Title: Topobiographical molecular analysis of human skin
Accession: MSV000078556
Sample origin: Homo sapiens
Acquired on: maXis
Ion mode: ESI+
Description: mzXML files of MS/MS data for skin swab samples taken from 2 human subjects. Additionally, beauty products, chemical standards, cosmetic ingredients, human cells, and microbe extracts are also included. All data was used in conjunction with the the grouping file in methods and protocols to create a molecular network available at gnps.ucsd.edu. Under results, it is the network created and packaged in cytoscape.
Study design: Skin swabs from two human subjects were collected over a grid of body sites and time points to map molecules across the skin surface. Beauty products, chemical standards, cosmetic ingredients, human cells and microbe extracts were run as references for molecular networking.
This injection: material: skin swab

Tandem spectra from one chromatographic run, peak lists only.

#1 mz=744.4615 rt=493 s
| m/z | rel. int. |
|---|---|
| 93.067 | 24 |
| 115.111 | 55 |
| 117.092 | 30 |
| 173.154 | 107 |
| 179.024 | 25 |
| 214.156 | 39 |
| 217.190 | 25 |
| 231.197 | 48 |
| 233.178 | 36 |
| 243.172 | 48 |
| 289.238 | 47 |
| 307.267 | 36 |
| 308.240 | 28 |
| 327.753 | 27 |
| 347.283 | 25 |
| 390.899 | 26 |
| 465.370 | 25 |
| 603.439 | 28 |
| 629.464 | 88 |
| 643.481 | 29 |
| 643.523 | 37 |
| 644.522 | 37 |
| 647.469 | 999 |
| 648.474 | 321 |
| 649.470 | 93 |
| 650.476 | 26 |
| 663.444 | 58 |
| 664.456 | 54 |

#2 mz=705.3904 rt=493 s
| m/z | rel. int. |
|---|---|
| 133.083 | 15 |
| 142.937 | 19 |
| 151.031 | 15 |
| 195.060 | 19 |
| 221.076 | 11 |
| 239.087 | 26 |
| 265.107 | 28 |
| 283.112 | 10 |
| 287.146 | 12 |
| 309.127 | 10 |
| 312.756 | 9 |
| 327.141 | 13 |
| 361.276 | 13 |
| 365.133 | 12 |
| 537.358 | 11 |
| 585.434 | 293 |
| 586.439 | 74 |
| 587.434 | 10 |
| 602.434 | 20 |
| 604.440 | 20 |
| 605.458 | 21 |
| 618.500 | 12 |
| 625.430 | 16 |
| 625.484 | 24 |
| 626.507 | 15 |
| 703.482 | 10 |
| 703.545 | 11 |
| 705.383 | 999 |

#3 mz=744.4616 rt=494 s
| m/z | rel. int. |
|---|---|
| 115.111 | 62 |
| 173.153 | 101 |
| 174.156 | 30 |
| 175.133 | 39 |
| 214.154 | 25 |
| 217.184 | 24 |
| 231.197 | 47 |
| 233.175 | 40 |
| 234.181 | 44 |
| 243.174 | 34 |
| 269.722 | 38 |
| 290.211 | 24 |
| 291.220 | 23 |
| 298.732 | 27 |
| 299.238 | 33 |
| 299.733 | 23 |
| 347.278 | 32 |
| 541.414 | 24 |
| 598.457 | 30 |
| 619.427 | 27 |
| 629.461 | 143 |
| 643.512 | 30 |
| 644.509 | 25 |
| 647.472 | 999 |
| 648.475 | 269 |
| 649.471 | 125 |
| 650.497 | 24 |
| 663.429 | 40 |

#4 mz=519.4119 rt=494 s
| m/z | rel. int. |
|---|---|
| 173.152 | 431 |
| 175.133 | 113 |
| 214.155 | 155 |
| 231.192 | 180 |
| 233.173 | 145 |
| 243.176 | 236 |
| 269.718 | 120 |
| 270.223 | 131 |
| 289.240 | 180 |
| 298.738 | 219 |
| 311.293 | 762 |
| 312.297 | 117 |
| 313.193 | 138 |
| 327.764 | 191 |
| 356.775 | 148 |
| 385.818 | 102 |
| 476.405 | 106 |
| 502.967 | 95 |
| 505.374 | 102 |
| 505.410 | 169 |
| 510.891 | 999 |
| 511.395 | 759 |
| 511.896 | 247 |
| 513.366 | 424 |
| 513.870 | 279 |
| 514.373 | 166 |

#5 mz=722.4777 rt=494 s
| m/z | rel. int. |
|---|---|
| 108.084 | 69 |
| 133.085 | 66 |
| 159.119 | 69 |
| 160.129 | 66 |
| 174.126 | 69 |
| 181.150 | 69 |
| 227.204 | 69 |
| 235.156 | 82 |
| 235.785 | 75 |
| 236.142 | 82 |
| 283.142 | 72 |
| 299.235 | 66 |
| 325.366 | 75 |
| 329.211 | 82 |
| 337.309 | 116 |
| 578.831 | 79 |
| 598.613 | 82 |
| 599.411 | 72 |
| 625.483 | 135 |
| 626.499 | 122 |
| 627.524 | 116 |
| 642.514 | 999 |
| 643.520 | 474 |
| 644.525 | 160 |
| 647.469 | 459 |
| 719.506 | 85 |
| 720.141 | 75 |
| 720.524 | 82 |

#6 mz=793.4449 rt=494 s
| m/z | rel. int. |
|---|---|
| 125.097 | 30 |
| 161.129 | 24 |
| 164.916 | 27 |
| 228.200 | 24 |
| 239.087 | 52 |
| 244.128 | 26 |
| 283.123 | 26 |
| 292.202 | 27 |
| 309.128 | 26 |
| 321.251 | 24 |
| 343.304 | 24 |
| 391.245 | 26 |
| 545.377 | 24 |
| 621.500 | 29 |
| 661.349 | 39 |
| 673.485 | 332 |
| 674.490 | 120 |
| 675.521 | 28 |
| 691.491 | 74 |
| 692.502 | 101 |
| 693.497 | 155 |
| 694.511 | 33 |
| 707.393 | 32 |
| 713.540 | 31 |
| 790.564 | 26 |
| 791.005 | 30 |
| 791.575 | 27 |
| 793.435 | 999 |

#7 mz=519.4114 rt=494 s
| m/z | rel. int. |
|---|---|
| 115.111 | 195 |
| 117.090 | 149 |
| 159.137 | 58 |
| 173.156 | 375 |
| 175.132 | 89 |
| 214.154 | 104 |
| 231.196 | 159 |
| 233.176 | 120 |
| 241.203 | 59 |
| 243.175 | 78 |
| 251.185 | 73 |
| 269.721 | 160 |
| 272.198 | 180 |
| 291.217 | 96 |
| 298.742 | 69 |
| 311.296 | 123 |
| 347.278 | 96 |
| 348.284 | 79 |
| 356.789 | 79 |
| 463.370 | 63 |
| 510.891 | 999 |
| 511.394 | 936 |
| 511.894 | 227 |
| 512.399 | 93 |
| 513.370 | 541 |
| 513.872 | 362 |
| 514.375 | 75 |
| 519.405 | 768 |

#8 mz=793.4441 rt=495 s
| m/z | rel. int. |
|---|---|
| 143.086 | 18 |
| 195.054 | 18 |
| 239.081 | 18 |
| 250.119 | 18 |
| 264.245 | 18 |
| 265.098 | 19 |
| 302.031 | 18 |
| 346.239 | 19 |
| 352.206 | 19 |
| 363.117 | 18 |
| 481.273 | 19 |
| 585.439 | 24 |
| 629.458 | 47 |
| 673.485 | 284 |
| 674.488 | 125 |
| 675.497 | 73 |
| 680.485 | 18 |
| 691.482 | 22 |
| 692.500 | 51 |
| 692.602 | 20 |
| 693.499 | 39 |
| 694.509 | 29 |
| 705.387 | 34 |
| 713.550 | 22 |
| 791.523 | 27 |
| 791.595 | 21 |
| 791.925 | 18 |
| 793.435 | 999 |

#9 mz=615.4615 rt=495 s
| m/z | rel. int. |
|---|---|
| 102.070 | 50 |
| 111.077 | 68 |
| 118.086 | 57 |
| 124.076 | 66 |
| 133.087 | 170 |
| 135.118 | 52 |
| 238.028 | 52 |
| 251.236 | 59 |
| 283.267 | 57 |
| 320.165 | 50 |
| 337.096 | 52 |
| 372.104 | 57 |
| 456.338 | 52 |
| 498.367 | 52 |
| 525.351 | 54 |
| 547.436 | 84 |
| 594.854 | 54 |
| 606.946 | 120 |
| 607.447 | 163 |
| 607.930 | 61 |
| 609.413 | 68 |
| 609.927 | 97 |
| 612.399 | 52 |
| 612.455 | 75 |
| 613.418 | 109 |
| 613.452 | 72 |
| 613.585 | 50 |
| 615.454 | 999 |

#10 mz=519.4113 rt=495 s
| m/z | rel. int. |
|---|---|
| 115.112 | 289 |
| 117.091 | 117 |
| 173.154 | 533 |
| 174.155 | 68 |
| 185.133 | 60 |
| 214.155 | 170 |
| 231.195 | 195 |
| 233.175 | 101 |
| 241.199 | 70 |
| 243.173 | 90 |
| 269.719 | 169 |
| 270.220 | 69 |
| 272.196 | 117 |
| 289.239 | 64 |
| 298.739 | 95 |
| 299.238 | 70 |
| 301.218 | 104 |
| 301.716 | 81 |
| 327.758 | 117 |
| 356.783 | 60 |
| 405.318 | 59 |
| 510.892 | 999 |
| 511.394 | 759 |
| 511.895 | 222 |
| 512.394 | 153 |
| 513.368 | 434 |
| 513.871 | 203 |
| 519.405 | 897 |

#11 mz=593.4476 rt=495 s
| m/z | rel. int. |
|---|---|
| 102.067 | 108 |
| 124.080 | 81 |
| 131.070 | 67 |
| 133.084 | 204 |
| 142.938 | 44 |
| 167.143 | 48 |
| 169.084 | 44 |
| 177.109 | 85 |
| 183.208 | 44 |
| 248.233 | 48 |
| 251.129 | 54 |
| 307.190 | 46 |
| 311.261 | 46 |
| 329.257 | 48 |
| 369.219 | 46 |
| 377.219 | 83 |
| 379.331 | 48 |
| 458.785 | 52 |
| 515.529 | 46 |
| 553.925 | 50 |
| 562.932 | 48 |
| 584.926 | 144 |
| 585.433 | 139 |
| 585.937 | 75 |
| 586.434 | 87 |
| 587.409 | 87 |
| 588.403 | 52 |
| 593.442 | 999 |

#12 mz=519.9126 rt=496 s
| m/z | rel. int. |
|---|---|
| 115.111 | 136 |
| 117.091 | 154 |
| 173.154 | 372 |
| 174.156 | 64 |
| 175.133 | 61 |
| 214.156 | 113 |
| 231.195 | 168 |
| 232.198 | 49 |
| 233.175 | 63 |
| 241.197 | 47 |
| 243.175 | 52 |
| 251.184 | 58 |
| 269.719 | 135 |
| 270.218 | 60 |
| 272.197 | 91 |
| 289.238 | 77 |
| 298.739 | 87 |
| 301.219 | 88 |
| 327.760 | 51 |
| 328.262 | 55 |
| 510.893 | 999 |
| 511.394 | 602 |
| 511.894 | 237 |
| 512.401 | 62 |
| 513.369 | 428 |
| 513.871 | 151 |
| 514.371 | 91 |
| 519.906 | 399 |

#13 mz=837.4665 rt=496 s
| m/z | rel. int. |
|---|---|
| 171.101 | 29 |
| 174.144 | 32 |
| 177.116 | 35 |
| 273.004 | 32 |
| 274.198 | 40 |
| 299.293 | 32 |
| 327.138 | 43 |
| 381.272 | 60 |
| 423.652 | 37 |
| 491.485 | 37 |
| 497.320 | 31 |
| 524.365 | 34 |
| 541.289 | 34 |
| 585.433 | 38 |
| 629.454 | 56 |
| 717.513 | 290 |
| 718.510 | 91 |
| 736.513 | 31 |
| 737.524 | 105 |
| 738.534 | 43 |
| 749.409 | 31 |
| 750.412 | 41 |
| 757.531 | 56 |
| 757.578 | 40 |
| 765.732 | 35 |
| 834.365 | 31 |
| 835.592 | 56 |
| 837.463 | 999 |

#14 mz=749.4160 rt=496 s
| m/z | rel. int. |
|---|---|
| 130.073 | 45 |
| 135.079 | 45 |
| 142.939 | 94 |
| 173.156 | 210 |
| 207.108 | 47 |
| 227.206 | 49 |
| 231.196 | 98 |
| 239.089 | 63 |
| 243.170 | 115 |
| 265.099 | 52 |
| 269.721 | 117 |
| 270.722 | 65 |
| 272.197 | 75 |
| 291.213 | 58 |
| 309.134 | 58 |
| 333.274 | 56 |
| 348.277 | 45 |
| 449.092 | 45 |
| 538.427 | 47 |
| 629.461 | 229 |
| 630.456 | 122 |
| 648.470 | 96 |
| 669.457 | 66 |
| 670.516 | 51 |
| 730.516 | 45 |
| 743.558 | 61 |
| 746.545 | 47 |
| 749.411 | 999 |

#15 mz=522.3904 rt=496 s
| m/z | rel. int. |
|---|---|
| 115.112 | 424 |
| 117.091 | 167 |
| 173.153 | 742 |
| 185.133 | 111 |
| 214.155 | 175 |
| 231.195 | 287 |
| 233.174 | 186 |
| 243.176 | 228 |
| 259.156 | 107 |
| 269.719 | 119 |
| 272.196 | 199 |
| 289.238 | 101 |
| 298.740 | 131 |
| 299.243 | 116 |
| 301.217 | 118 |
| 330.240 | 81 |
| 405.319 | 101 |
| 510.892 | 616 |
| 511.393 | 700 |
| 511.893 | 380 |
| 512.405 | 143 |
| 513.368 | 622 |
| 513.869 | 528 |
| 514.369 | 161 |
| 519.404 | 413 |
| 519.907 | 574 |
| 520.408 | 261 |
| 522.385 | 999 |

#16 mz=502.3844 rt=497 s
| m/z | rel. int. |
|---|---|
| 100.120 | 115 |
| 115.112 | 516 |
| 117.092 | 508 |
| 118.094 | 143 |
| 173.153 | 758 |
| 174.143 | 115 |
| 175.132 | 999 |
| 204.149 | 115 |
| 229.144 | 164 |
| 231.198 | 282 |
| 232.189 | 135 |
| 233.176 | 520 |
| 234.176 | 151 |
| 291.217 | 426 |
| 313.275 | 139 |
| 314.282 | 151 |
| 349.261 | 217 |
| 368.280 | 123 |
| 405.358 | 168 |
| 407.305 | 246 |
| 425.313 | 119 |
| 465.337 | 307 |
| 467.371 | 151 |
| 483.353 | 119 |
| 487.393 | 131 |
| 499.360 | 156 |
| 499.397 | 127 |
| 500.387 | 135 |

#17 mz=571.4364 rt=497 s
| m/z | rel. int. |
|---|---|
| 101.063 | 55 |
| 111.098 | 73 |
| 113.060 | 71 |
| 117.093 | 55 |
| 133.089 | 102 |
| 155.094 | 59 |
| 177.109 | 80 |
| 221.140 | 55 |
| 265.177 | 57 |
| 278.275 | 55 |
| 283.169 | 57 |
| 295.693 | 61 |
| 299.271 | 66 |
| 307.162 | 68 |
| 313.273 | 57 |
| 344.233 | 61 |
| 419.220 | 59 |
| 437.273 | 68 |
| 485.124 | 68 |
| 551.524 | 59 |
| 562.918 | 287 |
| 563.418 | 157 |
| 563.913 | 166 |
| 565.399 | 64 |
| 568.416 | 57 |
| 569.340 | 98 |
| 569.521 | 75 |
| 571.431 | 999 |

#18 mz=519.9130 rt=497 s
| m/z | rel. int. |
|---|---|
| 115.111 | 253 |
| 117.091 | 91 |
| 173.154 | 456 |
| 174.156 | 69 |
| 175.132 | 96 |
| 214.156 | 62 |
| 231.195 | 159 |
| 233.173 | 115 |
| 241.201 | 49 |
| 243.177 | 66 |
| 251.187 | 43 |
| 269.721 | 124 |
| 272.196 | 115 |
| 289.237 | 69 |
| 291.215 | 43 |
| 298.738 | 143 |
| 301.217 | 63 |
| 327.764 | 66 |
| 347.281 | 75 |
| 405.324 | 73 |
| 510.891 | 999 |
| 511.395 | 721 |
| 511.895 | 238 |
| 512.399 | 63 |
| 513.370 | 486 |
| 513.869 | 194 |
| 514.375 | 56 |
| 519.906 | 531 |

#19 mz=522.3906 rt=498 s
| m/z | rel. int. |
|---|---|
| 115.112 | 273 |
| 117.092 | 199 |
| 173.154 | 702 |
| 175.131 | 117 |
| 214.153 | 255 |
| 231.196 | 285 |
| 233.175 | 180 |
| 243.175 | 242 |
| 269.720 | 203 |
| 270.221 | 121 |
| 272.197 | 170 |
| 289.237 | 75 |
| 298.739 | 119 |
| 299.240 | 75 |
| 301.217 | 131 |
| 301.721 | 75 |
| 405.324 | 78 |
| 510.893 | 699 |
| 511.394 | 841 |
| 511.895 | 231 |
| 512.397 | 212 |
| 513.370 | 756 |
| 513.871 | 632 |
| 514.372 | 193 |
| 519.403 | 636 |
| 519.907 | 412 |
| 520.408 | 179 |
| 522.384 | 999 |

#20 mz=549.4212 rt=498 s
| m/z | rel. int. |
|---|---|
| 102.067 | 49 |
| 113.138 | 51 |
| 124.085 | 55 |
| 133.087 | 131 |
| 135.086 | 55 |
| 177.111 | 66 |
| 227.126 | 64 |
| 233.115 | 44 |
| 247.213 | 46 |
| 378.306 | 44 |
| 400.302 | 46 |
| 406.251 | 108 |
| 417.232 | 44 |
| 482.880 | 44 |
| 524.848 | 49 |
| 533.345 | 44 |
| 537.047 | 58 |
| 540.508 | 44 |
| 540.903 | 219 |
| 541.403 | 251 |
| 541.907 | 122 |
| 543.378 | 87 |
| 543.893 | 69 |
| 544.387 | 78 |
| 546.906 | 46 |
| 547.401 | 98 |
| 547.438 | 131 |
| 549.417 | 999 |

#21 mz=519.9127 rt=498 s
| m/z | rel. int. |
|---|---|
| 115.112 | 246 |
| 117.091 | 97 |
| 173.153 | 470 |
| 174.156 | 68 |
| 214.155 | 168 |
| 231.196 | 152 |
| 233.175 | 93 |
| 241.199 | 54 |
| 243.178 | 105 |
| 269.721 | 192 |
| 270.222 | 105 |
| 272.196 | 97 |
| 289.238 | 65 |
| 298.738 | 68 |
| 301.217 | 100 |
| 327.764 | 52 |
| 330.236 | 50 |
| 347.277 | 48 |
| 405.321 | 63 |
| 510.892 | 999 |
| 511.396 | 685 |
| 511.897 | 164 |
| 512.398 | 46 |
| 513.369 | 476 |
| 513.869 | 242 |
| 514.376 | 93 |
| 514.876 | 47 |
| 519.907 | 309 |

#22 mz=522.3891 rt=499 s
| m/z | rel. int. |
|---|---|
| 115.112 | 321 |
| 117.092 | 173 |
| 173.153 | 715 |
| 175.131 | 99 |
| 185.135 | 125 |
| 214.154 | 242 |
| 231.196 | 308 |
| 233.174 | 109 |
| 241.199 | 102 |
| 243.176 | 373 |
| 269.719 | 232 |
| 272.197 | 293 |
| 272.699 | 108 |
| 289.237 | 251 |
| 298.736 | 115 |
| 301.716 | 103 |
| 327.762 | 111 |
| 510.890 | 655 |
| 511.393 | 903 |
| 511.893 | 293 |
| 513.370 | 588 |
| 513.871 | 474 |
| 514.377 | 211 |
| 514.882 | 99 |
| 519.405 | 679 |
| 519.905 | 507 |
| 520.407 | 278 |
| 522.382 | 999 |

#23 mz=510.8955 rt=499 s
| m/z | rel. int. |
|---|---|
| 115.111 | 494 |
| 117.091 | 347 |
| 157.121 | 140 |
| 173.152 | 942 |
| 174.154 | 190 |
| 175.132 | 369 |
| 185.135 | 183 |
| 193.143 | 140 |
| 203.171 | 140 |
| 214.154 | 408 |
| 231.195 | 340 |
| 233.175 | 344 |
| 241.202 | 168 |
| 243.176 | 498 |
| 269.722 | 365 |
| 289.238 | 233 |
| 290.237 | 147 |
| 291.213 | 193 |
| 298.739 | 251 |
| 299.245 | 200 |
| 301.217 | 150 |
| 347.279 | 276 |
| 405.320 | 236 |
| 465.347 | 129 |
| 483.335 | 132 |
| 508.366 | 344 |
| 509.367 | 136 |
| 510.894 | 999 |

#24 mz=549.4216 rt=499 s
| m/z | rel. int. |
|---|---|
| 107.967 | 213 |
| 113.064 | 223 |
| 133.086 | 553 |
| 135.111 | 233 |
| 161.099 | 233 |
| 181.153 | 281 |
| 191.181 | 223 |
| 199.171 | 223 |
| 221.131 | 213 |
| 233.167 | 213 |
| 239.127 | 223 |
| 261.179 | 300 |
| 262.146 | 262 |
| 411.937 | 213 |
| 415.767 | 233 |
| 434.003 | 213 |
| 521.360 | 271 |
| 532.393 | 349 |
| 540.901 | 999 |
| 541.404 | 640 |
| 541.892 | 233 |
| 542.905 | 213 |
| 543.382 | 756 |
| 543.889 | 300 |
| 544.889 | 213 |
| 546.385 | 330 |
| 547.433 | 223 |
| 547.498 | 397 |

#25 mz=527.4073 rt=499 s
| m/z | rel. int. |
|---|---|
| 111.087 | 50 |
| 113.066 | 59 |
| 117.092 | 50 |
| 167.071 | 52 |
| 187.150 | 48 |
| 256.173 | 61 |
| 271.226 | 98 |
| 311.253 | 61 |
| 363.257 | 52 |
| 377.213 | 70 |
| 378.313 | 52 |
| 384.235 | 48 |
| 392.747 | 82 |
| 437.229 | 50 |
| 503.614 | 56 |
| 518.891 | 467 |
| 519.393 | 360 |
| 519.887 | 137 |
| 520.391 | 89 |
| 520.670 | 63 |
| 521.373 | 74 |
| 521.863 | 141 |
| 522.372 | 102 |
| 524.362 | 936 |
| 524.859 | 999 |
| 525.364 | 376 |
| 525.870 | 93 |
| 527.405 | 645 |

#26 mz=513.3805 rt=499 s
| m/z | rel. int. |
|---|---|
| 105.033 | 98 |
| 107.082 | 90 |
| 115.077 | 106 |
| 115.111 | 533 |
| 117.089 | 321 |
| 167.112 | 98 |
| 173.153 | 999 |
| 174.158 | 153 |
| 175.132 | 259 |
| 185.132 | 298 |
| 214.152 | 270 |
| 231.196 | 411 |
| 232.197 | 137 |
| 233.176 | 278 |
| 234.177 | 133 |
| 243.175 | 94 |
| 247.174 | 98 |
| 248.205 | 118 |
| 251.180 | 118 |
| 290.232 | 121 |
| 291.214 | 204 |
| 310.236 | 153 |
| 360.300 | 94 |
| 369.254 | 172 |
| 377.190 | 125 |
| 466.343 | 110 |
| 490.305 | 94 |
| 510.350 | 121 |

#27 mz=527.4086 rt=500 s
| m/z | rel. int. |
|---|---|
| 102.069 | 36 |
| 131.070 | 50 |
| 133.085 | 99 |
| 177.113 | 80 |
| 188.100 | 33 |
| 225.149 | 34 |
| 243.152 | 40 |
| 309.209 | 39 |
| 339.718 | 59 |
| 341.351 | 40 |
| 385.735 | 36 |
| 392.749 | 44 |
| 493.382 | 68 |
| 495.394 | 38 |
| 515.629 | 35 |
| 518.890 | 667 |
| 519.389 | 281 |
| 519.889 | 127 |
| 520.387 | 41 |
| 520.897 | 35 |
| 521.366 | 149 |
| 521.419 | 35 |
| 521.866 | 145 |
| 524.363 | 407 |
| 524.862 | 533 |
| 525.361 | 228 |
| 525.875 | 110 |
| 527.404 | 999 |

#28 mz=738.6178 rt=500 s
| m/z | rel. int. |
|---|---|
| 111.085 | 66 |
| 124.959 | 64 |
| 145.121 | 999 |
| 146.128 | 127 |
| 190.124 | 66 |
| 194.990 | 56 |
| 205.121 | 56 |
| 217.180 | 385 |
| 271.086 | 69 |
| 271.184 | 82 |
| 289.237 | 734 |
| 290.245 | 79 |
| 331.256 | 56 |
| 332.226 | 61 |
| 361.293 | 173 |
| 361.342 | 56 |
| 395.243 | 59 |
| 433.354 | 115 |
| 434.350 | 59 |
| 483.356 | 61 |
| 572.367 | 64 |
| 578.455 | 69 |
| 594.592 | 66 |
| 599.425 | 87 |
| 600.423 | 69 |
| 721.586 | 155 |
| 722.593 | 69 |
| 738.608 | 196 |

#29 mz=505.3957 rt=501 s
| m/z | rel. int. |
|---|---|
| 115.073 | 74 |
| 131.107 | 82 |
| 133.086 | 74 |
| 159.119 | 51 |
| 173.153 | 57 |
| 177.111 | 76 |
| 199.093 | 53 |
| 233.176 | 72 |
| 292.223 | 53 |
| 314.248 | 59 |
| 355.788 | 70 |
| 362.208 | 70 |
| 362.734 | 57 |
| 373.211 | 90 |
| 431.261 | 53 |
| 481.256 | 68 |
| 485.366 | 55 |
| 488.365 | 94 |
| 496.879 | 999 |
| 497.377 | 500 |
| 497.880 | 269 |
| 498.386 | 80 |
| 499.353 | 322 |
| 499.855 | 222 |
| 500.355 | 160 |
| 503.316 | 62 |
| 503.363 | 109 |
| 505.392 | 819 |

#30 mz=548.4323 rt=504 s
| m/z | rel. int. |
|---|---|
| 115.111 | 113 |
| 117.088 | 142 |
| 173.153 | 259 |
| 174.154 | 128 |
| 175.131 | 124 |
| 231.193 | 233 |
| 269.732 | 98 |
| 270.215 | 95 |
| 272.196 | 84 |
| 290.241 | 120 |
| 298.743 | 153 |
| 299.231 | 87 |
| 312.239 | 91 |
| 328.261 | 117 |
| 347.281 | 91 |
| 356.799 | 91 |
| 414.811 | 149 |
| 449.437 | 84 |
| 539.912 | 532 |
| 540.409 | 434 |
| 540.917 | 212 |
| 541.345 | 102 |
| 542.389 | 139 |
| 542.893 | 146 |
| 543.406 | 146 |
| 545.362 | 131 |
| 546.330 | 98 |
| 548.426 | 999 |

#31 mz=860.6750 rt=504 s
| m/z | rel. int. |
|---|---|
| 88.048 | 55 |
| 116.077 | 53 |
| 133.084 | 70 |
| 159.104 | 55 |
| 177.100 | 46 |
| 184.135 | 50 |
| 186.121 | 50 |
| 227.197 | 48 |
| 255.239 | 46 |
| 272.190 | 46 |
| 285.210 | 77 |
| 291.720 | 53 |
| 297.326 | 55 |
| 307.187 | 48 |
| 327.758 | 50 |
| 367.300 | 55 |
| 375.214 | 53 |
| 383.922 | 50 |
| 397.293 | 50 |
| 502.285 | 55 |
| 716.491 | 50 |
| 744.485 | 53 |
| 779.553 | 53 |
| 795.818 | 50 |
| 843.630 | 91 |
| 844.634 | 55 |
| 858.589 | 62 |
| 860.666 | 999 |

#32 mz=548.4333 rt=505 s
| m/z | rel. int. |
|---|---|
| 115.111 | 131 |
| 117.091 | 78 |
| 123.114 | 40 |
| 173.152 | 230 |
| 174.153 | 38 |
| 193.146 | 45 |
| 214.159 | 61 |
| 231.197 | 128 |
| 233.175 | 42 |
| 241.202 | 41 |
| 243.177 | 83 |
| 251.189 | 59 |
| 269.723 | 115 |
| 272.194 | 54 |
| 298.741 | 74 |
| 301.218 | 40 |
| 327.755 | 39 |
| 328.261 | 53 |
| 347.271 | 37 |
| 359.257 | 43 |
| 414.823 | 39 |
| 539.914 | 683 |
| 540.416 | 470 |
| 540.917 | 130 |
| 541.419 | 68 |
| 542.389 | 228 |
| 542.887 | 111 |
| 548.426 | 999 |

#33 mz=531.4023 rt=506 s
| m/z | rel. int. |
|---|---|
| 112.087 | 154 |
| 113.093 | 89 |
| 115.110 | 215 |
| 117.091 | 207 |
| 123.048 | 102 |
| 141.113 | 999 |
| 142.118 | 187 |
| 143.066 | 89 |
| 145.104 | 85 |
| 173.153 | 231 |
| 174.157 | 106 |
| 175.131 | 142 |
| 175.161 | 126 |
| 176.145 | 93 |
| 177.137 | 114 |
| 203.170 | 110 |
| 231.190 | 199 |
| 232.187 | 102 |
| 233.179 | 187 |
| 235.980 | 126 |
| 269.145 | 97 |
| 291.218 | 142 |
| 342.252 | 89 |
| 408.299 | 106 |
| 425.322 | 114 |
| 427.151 | 89 |
| 528.517 | 89 |
| 529.360 | 146 |

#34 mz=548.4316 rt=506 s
| m/z | rel. int. |
|---|---|
| 115.111 | 120 |
| 117.090 | 123 |
| 173.154 | 340 |
| 174.155 | 42 |
| 175.131 | 55 |
| 214.154 | 47 |
| 231.195 | 109 |
| 233.172 | 100 |
| 243.177 | 64 |
| 269.717 | 151 |
| 270.222 | 66 |
| 272.198 | 68 |
| 289.238 | 49 |
| 291.211 | 38 |
| 298.740 | 129 |
| 299.241 | 44 |
| 327.760 | 81 |
| 328.260 | 56 |
| 347.279 | 35 |
| 356.778 | 37 |
| 405.322 | 45 |
| 539.911 | 717 |
| 540.414 | 627 |
| 540.915 | 176 |
| 542.392 | 213 |
| 542.891 | 139 |
| 543.389 | 75 |
| 548.426 | 999 |

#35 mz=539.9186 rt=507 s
| m/z | rel. int. |
|---|---|
| 115.112 | 466 |
| 117.093 | 242 |
| 159.142 | 95 |
| 173.153 | 738 |
| 174.156 | 93 |
| 175.130 | 184 |
| 193.141 | 116 |
| 214.155 | 277 |
| 231.194 | 230 |
| 233.171 | 130 |
| 243.175 | 168 |
| 251.184 | 119 |
| 269.720 | 102 |
| 272.201 | 93 |
| 289.235 | 163 |
| 291.219 | 126 |
| 298.742 | 198 |
| 299.242 | 158 |
| 299.749 | 93 |
| 301.220 | 137 |
| 327.758 | 189 |
| 330.240 | 184 |
| 357.772 | 105 |
| 365.286 | 109 |
| 386.306 | 163 |
| 405.321 | 151 |
| 463.359 | 147 |
| 539.912 | 999 |

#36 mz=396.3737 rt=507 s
| m/z | rel. int. |
|---|---|
| 95.084 | 247 |
| 105.068 | 580 |
| 106.074 | 279 |
| 109.100 | 311 |
| 117.068 | 322 |
| 123.115 | 322 |
| 133.102 | 365 |
| 145.101 | 999 |
| 147.116 | 333 |
| 149.021 | 258 |
| 150.023 | 515 |
| 151.151 | 247 |
| 155.060 | 247 |
| 159.117 | 849 |
| 173.135 | 601 |
| 177.161 | 430 |
| 179.183 | 311 |
| 229.915 | 268 |
| 235.239 | 290 |
| 241.194 | 515 |
| 249.271 | 268 |
| 255.211 | 494 |
| 287.278 | 279 |
| 301.299 | 301 |
| 329.319 | 301 |
| 393.299 | 301 |
| 394.300 | 741 |
| 394.347 | 268 |

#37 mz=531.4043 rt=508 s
| m/z | rel. int. |
|---|---|
| 115.113 | 471 |
| 117.090 | 414 |
| 141.115 | 353 |
| 173.153 | 999 |
| 174.141 | 93 |
| 174.160 | 118 |
| 175.133 | 374 |
| 175.162 | 114 |
| 203.162 | 93 |
| 231.194 | 183 |
| 232.183 | 252 |
| 233.175 | 577 |
| 261.711 | 106 |
| 283.268 | 171 |
| 289.240 | 171 |
| 291.219 | 524 |
| 320.233 | 138 |
| 349.258 | 227 |
| 363.333 | 106 |
| 407.301 | 158 |
| 416.818 | 150 |
| 465.354 | 126 |
| 493.851 | 93 |
| 523.379 | 110 |
| 528.399 | 235 |
| 529.348 | 199 |
| 529.384 | 219 |
| 529.495 | 102 |

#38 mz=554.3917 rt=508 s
| m/z | rel. int. |
|---|---|
| 115.112 | 92 |
| 173.155 | 180 |
| 174.157 | 43 |
| 185.135 | 36 |
| 214.156 | 117 |
| 231.192 | 103 |
| 232.196 | 41 |
| 233.172 | 51 |
| 243.177 | 120 |
| 272.197 | 93 |
| 290.241 | 51 |
| 301.214 | 70 |
| 301.720 | 49 |
| 542.388 | 201 |
| 542.893 | 299 |
| 543.396 | 157 |
| 543.891 | 51 |
| 544.379 | 38 |
| 550.903 | 845 |
| 551.406 | 999 |
| 551.908 | 845 |
| 552.410 | 325 |
| 552.492 | 53 |
| 554.386 | 592 |

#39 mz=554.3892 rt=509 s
| m/z | rel. int. |
|---|---|
| 115.113 | 63 |
| 116.114 | 31 |
| 117.089 | 41 |
| 173.154 | 115 |
| 174.156 | 34 |
| 185.132 | 39 |
| 214.157 | 77 |
| 231.195 | 46 |
| 243.177 | 87 |
| 272.198 | 37 |
| 272.699 | 37 |
| 301.221 | 69 |
| 330.239 | 34 |
| 330.741 | 57 |
| 359.260 | 32 |
| 388.283 | 30 |
| 542.392 | 132 |
| 542.892 | 254 |
| 543.391 | 108 |
| 543.895 | 84 |
| 550.904 | 455 |
| 551.406 | 999 |
| 551.908 | 428 |
| 552.408 | 247 |
| 552.484 | 32 |
| 554.383 | 410 |

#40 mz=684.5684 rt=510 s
| m/z | rel. int. |
|---|---|
| 117.099 | 49 |
| 133.087 | 104 |
| 135.097 | 49 |
| 141.111 | 54 |
| 159.116 | 52 |
| 161.096 | 49 |
| 177.110 | 84 |
| 182.152 | 76 |
| 197.114 | 62 |
| 215.094 | 54 |
| 217.155 | 49 |
| 221.143 | 143 |
| 233.106 | 64 |
| 242.171 | 54 |
| 256.180 | 59 |
| 267.269 | 62 |
| 283.168 | 52 |
| 283.262 | 62 |
| 295.091 | 59 |
| 309.229 | 54 |
| 338.294 | 54 |
| 341.334 | 76 |
| 590.063 | 64 |
| 667.530 | 222 |
| 668.537 | 178 |
| 669.542 | 195 |
| 682.961 | 64 |
| 684.564 | 999 |

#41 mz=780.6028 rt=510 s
| m/z | rel. int. |
|---|---|
| 115.111 | 121 |
| 117.088 | 121 |
| 118.097 | 48 |
| 129.091 | 41 |
| 173.152 | 222 |
| 211.173 | 41 |
| 211.203 | 41 |
| 231.190 | 119 |
| 233.170 | 100 |
| 234.176 | 43 |
| 243.169 | 44 |
| 250.109 | 48 |
| 297.278 | 50 |
| 311.294 | 53 |
| 337.103 | 48 |
| 369.261 | 53 |
| 407.293 | 46 |
| 429.292 | 41 |
| 478.355 | 41 |
| 496.376 | 50 |
| 543.391 | 87 |
| 637.417 | 48 |
| 772.712 | 43 |
| 773.079 | 53 |
| 776.641 | 44 |
| 777.579 | 82 |
| 778.570 | 41 |
| 780.593 | 999 |

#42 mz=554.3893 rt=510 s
| m/z | rel. int. |
|---|---|
| 115.112 | 73 |
| 117.090 | 62 |
| 173.153 | 191 |
| 174.156 | 39 |
| 175.131 | 46 |
| 185.135 | 88 |
| 214.155 | 101 |
| 231.196 | 78 |
| 243.175 | 78 |
| 272.195 | 64 |
| 272.698 | 70 |
| 301.218 | 49 |
| 301.722 | 61 |
| 330.237 | 66 |
| 330.739 | 34 |
| 388.276 | 35 |
| 542.389 | 152 |
| 542.892 | 264 |
| 543.394 | 158 |
| 543.899 | 70 |
| 544.401 | 45 |
| 550.904 | 604 |
| 551.406 | 999 |
| 551.908 | 668 |
| 552.408 | 290 |
| 552.485 | 32 |
| 554.385 | 443 |

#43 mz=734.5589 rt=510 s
| m/z | rel. int. |
|---|---|
| 103.055 | 512 |
| 133.088 | 585 |
| 187.117 | 536 |
| 192.963 | 560 |
| 201.174 | 487 |
| 214.139 | 536 |
| 222.143 | 536 |
| 225.233 | 536 |
| 227.195 | 609 |
| 263.151 | 536 |
| 264.197 | 682 |
| 291.228 | 536 |
| 293.250 | 609 |
| 303.234 | 512 |
| 331.140 | 560 |
| 334.135 | 658 |
| 336.257 | 658 |
| 365.135 | 999 |
| 439.329 | 585 |
| 494.385 | 658 |
| 495.340 | 658 |
| 550.501 | 560 |
| 666.652 | 512 |
| 706.146 | 755 |
| 730.596 | 682 |
| 731.600 | 536 |
| 731.953 | 560 |
| 732.601 | 512 |

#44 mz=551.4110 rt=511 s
| m/z | rel. int. |
|---|---|
| 115.112 | 207 |
| 117.091 | 84 |
| 173.153 | 330 |
| 175.132 | 67 |
| 214.154 | 91 |
| 231.195 | 139 |
| 233.176 | 96 |
| 243.176 | 81 |
| 269.719 | 111 |
| 270.221 | 57 |
| 272.196 | 102 |
| 298.739 | 75 |
| 299.241 | 49 |
| 301.219 | 61 |
| 327.759 | 61 |
| 347.277 | 51 |
| 356.780 | 42 |
| 539.913 | 416 |
| 540.415 | 461 |
| 540.915 | 210 |
| 541.422 | 49 |
| 542.391 | 293 |
| 542.892 | 234 |
| 543.396 | 73 |
| 548.426 | 479 |
| 548.928 | 604 |
| 549.430 | 240 |
| 551.406 | 999 |

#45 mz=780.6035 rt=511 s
| m/z | rel. int. |
|---|---|
| 115.113 | 111 |
| 117.091 | 83 |
| 166.098 | 42 |
| 173.153 | 125 |
| 175.136 | 73 |
| 184.081 | 33 |
| 206.045 | 39 |
| 231.194 | 75 |
| 233.176 | 90 |
| 240.103 | 34 |
| 261.721 | 33 |
| 267.240 | 40 |
| 327.767 | 33 |
| 337.107 | 33 |
| 340.279 | 33 |
| 356.786 | 36 |
| 387.275 | 46 |
| 427.282 | 34 |
| 429.286 | 40 |
| 697.897 | 37 |
| 714.141 | 36 |
| 772.092 | 40 |
| 774.477 | 44 |
| 775.567 | 36 |
| 776.575 | 43 |
| 777.545 | 44 |
| 778.203 | 34 |
| 780.592 | 999 |

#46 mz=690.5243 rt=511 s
| m/z | rel. int. |
|---|---|
| 142.088 | 73 |
| 176.139 | 73 |
| 221.134 | 85 |
| 223.176 | 70 |
| 227.199 | 99 |
| 243.029 | 81 |
| 256.240 | 77 |
| 261.146 | 88 |
| 273.178 | 73 |
| 276.709 | 88 |
| 281.249 | 154 |
| 283.142 | 77 |
| 300.257 | 85 |
| 319.216 | 70 |
| 327.197 | 92 |
| 329.225 | 73 |
| 337.191 | 70 |
| 342.366 | 73 |
| 358.194 | 70 |
| 388.231 | 88 |
| 417.257 | 77 |
| 458.516 | 92 |
| 549.432 | 88 |
| 670.616 | 73 |
| 686.565 | 162 |
| 687.567 | 125 |
| 689.007 | 121 |
| 690.518 | 999 |

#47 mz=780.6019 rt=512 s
| m/z | rel. int. |
|---|---|
| 115.112 | 32 |
| 117.089 | 84 |
| 118.092 | 33 |
| 173.153 | 75 |
| 175.130 | 58 |
| 180.084 | 25 |
| 231.195 | 48 |
| 233.177 | 41 |
| 234.174 | 36 |
| 269.722 | 29 |
| 278.232 | 23 |
| 289.232 | 27 |
| 334.270 | 24 |
| 337.095 | 26 |
| 439.267 | 36 |
| 487.329 | 28 |
| 743.071 | 24 |
| 751.478 | 22 |
| 772.086 | 29 |
| 773.102 | 32 |
| 776.115 | 26 |
| 778.380 | 23 |
| 778.591 | 39 |
| 778.943 | 27 |
| 780.591 | 999 |

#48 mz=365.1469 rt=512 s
| m/z | rel. int. |
|---|---|
| 141.121 | 807 |
| 142.993 | 769 |
| 158.107 | 922 |
| 163.076 | 730 |
| 169.104 | 807 |
| 219.134 | 807 |
| 243.088 | 999 |
| 249.148 | 769 |
| 317.248 | 960 |

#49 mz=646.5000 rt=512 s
| m/z | rel. int. |
|---|---|
| 96.087 | 338 |
| 109.100 | 323 |
| 115.111 | 323 |
| 131.079 | 307 |
| 201.112 | 323 |
| 207.139 | 369 |
| 214.171 | 384 |
| 215.124 | 307 |
| 233.079 | 323 |
| 233.176 | 431 |
| 247.873 | 354 |
| 248.158 | 307 |
| 255.233 | 415 |
| 261.213 | 384 |
| 284.267 | 384 |
| 308.209 | 323 |
| 340.239 | 415 |
| 367.274 | 431 |
| 414.313 | 369 |
| 419.391 | 415 |
| 599.440 | 400 |
| 622.436 | 338 |
| 626.529 | 553 |
| 627.529 | 446 |
| 643.551 | 999 |
| 644.262 | 323 |
| 644.489 | 784 |
| 644.549 | 384 |

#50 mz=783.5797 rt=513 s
| m/z | rel. int. |
|---|---|
| 115.112 | 59 |
| 116.118 | 34 |
| 117.090 | 53 |
| 157.119 | 22 |
| 173.154 | 161 |
| 174.153 | 25 |
| 175.134 | 48 |
| 231.194 | 57 |
| 233.178 | 47 |
| 234.177 | 26 |
| 313.193 | 30 |
| 357.303 | 24 |
| 371.248 | 43 |
| 387.273 | 27 |
| 429.282 | 23 |
| 485.350 | 30 |
| 486.355 | 24 |
| 541.415 | 27 |
| 772.091 | 25 |
| 772.584 | 113 |
| 778.778 | 25 |
| 780.088 | 40 |
| 780.505 | 28 |
| 780.594 | 895 |
| 781.014 | 36 |
| 781.095 | 999 |
| 781.593 | 561 |
| 783.572 | 567 |

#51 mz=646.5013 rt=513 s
| m/z | rel. int. |
|---|---|
| 95.084 | 92 |
| 111.117 | 96 |
| 127.048 | 96 |
| 133.083 | 101 |
| 143.071 | 110 |
| 173.151 | 101 |
| 199.149 | 92 |
| 207.174 | 92 |
| 221.141 | 88 |
| 244.162 | 88 |
| 255.233 | 193 |
| 257.244 | 110 |
| 279.693 | 88 |
| 283.257 | 88 |
| 295.221 | 101 |
| 303.300 | 96 |
| 307.117 | 114 |
| 307.145 | 88 |
| 309.284 | 166 |
| 387.287 | 92 |
| 397.178 | 92 |
| 498.554 | 92 |
| 520.852 | 114 |
| 566.402 | 92 |
| 600.337 | 92 |
| 605.575 | 96 |
| 643.548 | 110 |
| 646.493 | 999 |
